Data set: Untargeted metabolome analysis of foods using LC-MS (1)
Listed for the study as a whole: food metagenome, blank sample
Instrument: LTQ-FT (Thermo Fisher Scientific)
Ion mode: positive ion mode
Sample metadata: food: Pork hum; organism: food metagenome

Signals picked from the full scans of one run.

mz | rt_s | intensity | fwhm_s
995.264 | 658 | 6.1e4 | 8
713.251 | 658 | 6.0e4 | 10
1083.191 | 658 | 5.7e4 | 10
750.982 | 658 | 5.6e4 | 52
1061.208 | 658 | 5.5e4 | 10
999.019 | 658 | 5.1e4 | 8
791.138 | 659 | 2.0e5 | 11
655.000 | 659 | 1.8e5 | 8
958.995 | 659 | 1.1e5 | 7
1117.114 | 659 | 1.1e5 | 8
705.085 | 659 | 9.1e4 | 7
738.999 | 659 | 7.4e4 | 7
1015.039 | 659 | 7.1e4 | 8
688.984 | 659 | 7.0e4 | 10
565.030 | 659 | 6.9e4 | 11
1139.094 | 659 | 6.7e4 | 7
869.024 | 659 | 6.6e4 | 8
1106.891 | 659 | 6.5e4 | 10
1116.951 | 659 | 6.4e4 | 8
283.019 | 659 | 6.1e4 | 10
947.053 | 659 | 6.0e4 | 6
705.006 | 659 | 5.7e4 | 8
823.009 | 659 | 5.7e4 | 7
609.064 | 659 | 5.7e4 | 8
722.974 | 659 | 5.4e4 | 8
429.617 | 659 | 5.3e4 | 14
598.932 | 661 | 2.0e5 | 12
993.059 | 661 | 1.9e5 | 10
530.945 | 661 | 1.5e5 | 14
970.914 | 661 | 1.2e5 | 10
891.009 | 661 | 7.8e4 | 7
902.926 | 661 | 7.8e4 | 12
1083.028 | 661 | 7.6e4 | 10
346.027 | 661 | 6.7e4 | 8
829.047 | 661 | 6.4e4 | 8
608.994 | 661 | 6.4e4 | 7
1039.227 | 661 | 6.2e4 | 10
992.977 | 661 | 5.8e4 | 7
305.001 | 662 | 2.0e5 | 12
1151.013 | 662 | 8.7e4 | 10
